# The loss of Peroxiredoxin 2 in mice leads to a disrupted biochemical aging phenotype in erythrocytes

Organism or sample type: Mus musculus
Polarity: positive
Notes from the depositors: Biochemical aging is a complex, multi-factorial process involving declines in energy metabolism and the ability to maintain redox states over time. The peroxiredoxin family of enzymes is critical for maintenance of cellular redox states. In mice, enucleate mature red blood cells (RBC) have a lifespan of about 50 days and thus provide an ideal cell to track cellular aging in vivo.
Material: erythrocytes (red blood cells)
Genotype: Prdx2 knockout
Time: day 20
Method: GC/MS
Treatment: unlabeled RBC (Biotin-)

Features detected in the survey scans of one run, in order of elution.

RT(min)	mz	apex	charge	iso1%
13.74	149.1	7.3e4	-	-
13.74	206.5	2.1e5	-	-
13.74	129.1	7.4e4	-	-
13.76	95.2	7.4e4	-	-
13.76	326.6	6.5e4	-	-
13.76	206.6	2.5e5	-	-
13.79	66.0	8.9e4	-	-
13.79	206.0	8.1e4	-	-
13.79	117.1	6.9e4	-	-
13.80	96.1	1.3e5	-	-
13.80	132.8	8.3e4	-	-
13.81	342.0	7.0e4	-	-
13.82	265.1	6.5e4	-	-
13.82	283.2	9.2e4	-	-
13.83	205.5	8.2e4	-	-
13.83	192.2	6.4e4	-	-
13.84	190.4	7.4e4	-	-
13.84	206.3	1.8e5	-	-
13.85	55.1	1.0e5	-	-
13.85	143.8	6.9e4	-	-
13.85	131.2	1.2e5	-	-
13.85	132.8	1.2e5	-	-
13.85	69.2	9.1e4	-	-
13.86	59.1	7.8e4	-	-
13.86	315.2	6.9e4	-	-
13.87	300.0	9.1e4	-	-
13.87	72.5	2.8e5	-	-
13.87	146.3	8.9e4	-	-
13.89	299.1	1.9e5	-	-
13.89	129.0	8.3e4	-	-
13.89	265.1	7.1e4	-	-
13.89	77.0	6.6e4	-	-
13.90	343.2	6.7e4	-	-
13.90	355.1	1.6e5	1	31
13.90	205.2	8.5e4	-	-
13.90	342.2	8.2e4	-	-
13.91	325.1	8.0e4	-	-
13.92	221.2	1.4e5	-	-
13.92	81.1	7.1e4	-	-
13.92	204.2	7.6e4	-	-
13.93	267.1	9.9e4	-	-
13.93	192.6	8.5e4	-	-
13.93	298.4	6.6e4	-	-
13.94	429.3	1.2e5	1	20
13.94	249.2	6.6e4	-	-
13.94	210.2	7.1e4	-	-
13.96	93.1	6.8e4	-	-
13.96	206.3	1.7e5	-	-
13.96	96.8	6.7e4	-	-
13.97	72.3	1.8e5	-	-
13.97	340.2	7.5e4	-	-
13.97	280.5	1.2e5	-	-
13.97	192.2	7.9e4	-	-
13.98	146.4	1.0e5	-	-
13.98	220.8	7.5e4	-	-
13.98	221.7	6.5e4	-	-
13.98	95.2	6.5e4	-	-
13.99	149.1	7.4e4	-	-
14.00	93.0	8.2e4	-	-
14.00	340.6	1.1e5	-	-
14.01	131.2	7.0e4	-	-
14.02	204.4	7.0e4	-	-
14.02	249.0	6.9e4	-	-
14.04	190.8	8.5e4	-	-
14.04	76.2	6.6e4	-	-
14.04	191.0	1.7e5	-	-
14.04	148.1	8.6e4	-	-
14.04	279.9	7.0e4	-	-
14.05	55.1	9.1e4	-	-
14.06	325.1	8.6e4	-	-
14.06	77.0	8.3e4	-	-
14.07	95.8	1.4e5	-	-
14.07	355.4	7.1e4	-	-
14.09	267.1	1.3e5	-	-
14.10	146.1	6.6e4	-	-
14.11	72.3	1.5e5	-	-
14.11	341.9	9.8e4	-	-
14.12	265.1	9.1e4	-	-
14.12	325.0	9.0e4	-	-
14.12	177.2	6.5e4	-	-
14.13	133.4	1.1e5	-	-
14.14	267.2	9.2e4	-	-
14.14	135.1	7.5e4	-	-
14.14	97.3	7.0e4	-	-
14.14	190.2	7.3e4	-	-
14.15	343.1	8.6e4	-	-
14.16	96.2	1.1e5	-	-
14.16	59.1	7.5e4	-	-
14.16	121.0	6.5e4	-	-
14.17	206.2	1.9e5	-	-
14.17	192.1	7.6e4	-	-
14.18	72.3	1.6e5	-	-
14.19	221.1	1.5e5	-	-
14.19	190.5	8.7e4	-	-
14.19	205.7	8.6e4	-	-
14.19	265.6	6.6e4	-	-
14.19	131.1	8.9e4	-	-
14.19	146.2	8.2e4	-	-
14.19	95.6	7.7e4	-	-
14.19	415.2	7.4e4	1	35
14.19	132.1	7.0e4	-	-
14.20	148.2	1.1e5	-	-
14.20	119.1	7.5e4	-	-
14.21	355.1	1.1e5	-	-
14.23	205.3	1.1e5	-	-
14.23	72.1	9.3e4	-	-
14.23	132.6	9.1e4	-	-
14.23	205.7	1.4e5	-	-
14.23	178.9	7.1e4	-	-
14.23	280.2	6.9e4	-	-
14.23	266.2	6.7e4	-	-
14.24	342.9	7.9e4	-	-
14.24	299.3	2.0e5	-	-
14.25	339.3	8.4e4	-	-
14.25	249.2	7.2e4	-	-
14.26	206.3	2.8e5	-	-
14.26	327.3	7.0e4	-	-
14.26	401.0	6.5e4	-	-
14.26	325.0	1.4e5	-	-
14.26	267.0	1.2e5	-	-
14.26	117.1	7.9e4	-	-
14.26	299.1	2.1e5	-	-
14.26	96.3	1.4e5	-	-
14.27	95.6	7.8e4	-	-
14.27	97.4	7.5e4	-	-
14.28	415.1	8.5e4	-	-
14.28	222.1	8.0e4	-	-
14.28	326.6	7.3e4	-	-
14.28	146.1	6.6e4	-	-
14.29	269.1	8.6e4	-	-
14.30	430.2	7.5e4	-	-
14.31	129.3	8.1e4	-	-
14.31	57.2	6.7e4	-	-
14.31	72.2	1.6e5	-	-
14.31	135.2	1.1e5	-	-
14.31	163.0	8.8e4	-	-
14.31	119.1	7.3e4	-	-
14.31	177.1	1.2e5	-	-
14.31	192.1	1.0e5	-	-
14.31	204.3	9.5e4	-	-
14.32	325.1	1.2e5	-	-
14.32	190.3	1.1e5	-	-
14.32	251.1	8.3e4	-	-
14.32	357.2	7.4e4	-	-
14.32	313.6	7.0e4	-	-
14.32	339.8	6.5e4	-	-
14.32	133.1	2.1e5	-	-
14.32	280.5	1.9e5	-	-
14.32	355.2	9.6e4	-	-
14.33	131.1	1.3e5	-	-
14.33	103.0	8.3e4	-	-
14.33	210.2	8.3e4	-	-
14.33	132.3	7.6e4	-	-
14.33	129.0	1.1e5	-	-
14.33	55.1	1.1e5	-	-
14.33	326.5	8.4e4	-	-
14.34	300.3	8.7e4	-	-
14.34	343.1	8.2e4	-	-
14.35	71.4	7.9e4	-	-
14.35	96.9	7.8e4	-	-
14.35	415.1	7.8e4	-	-
14.35	429.2	1.1e5	-	-
14.35	279.3	8.6e4	-	-
14.36	72.1	1.5e5	-	-
14.36	298.7	1.2e5	-	-
14.36	203.4	6.5e4	-	-
14.37	221.2	1.9e5	-	-
14.37	135.1	9.3e4	-	-
14.37	355.1	1.3e5	-	-
14.37	265.2	1.2e5	-	-
14.37	328.1	7.5e4	-	-
14.38	192.0	1.3e5	-	-
14.38	146.2	8.1e4	-	-
14.38	115.3	6.4e4	-	-
14.39	72.5	2.8e5	-	-
14.39	221.5	1.2e5	-	-
14.39	59.2	9.1e4	-	-
14.40	315.1	1.8e5	1	13
14.40	230.2	1.3e5	-	-
14.40	169.0	8.0e4	-	-
14.40	211.2	7.1e4	-	-
14.41	132.4	7.5e4	-	-
14.41	326.2	7.6e4	-	-
14.41	81.1	7.0e4	-	-
14.42	95.4	1.1e5	-	-
14.42	204.5	7.8e4	-	-
14.43	429.1	1.3e5	-	-
14.43	197.1	6.4e4	-	-
14.43	251.2	6.5e4	-	-
14.43	131.0	8.9e4	-	-
14.44	145.1	1.0e5	-	-
14.44	72.1	1.3e5	-	-
14.45	205.9	1.5e5	-	-
14.45	249.2	8.7e4	-	-
14.45	210.2	7.6e4	-	-
14.46	343.0	1.3e5	-	-
14.46	72.3	2.8e5	-	-
14.46	327.0	1.8e5	-	-
14.46	146.2	1.4e5	-	-
14.46	116.2	8.0e4	-	-
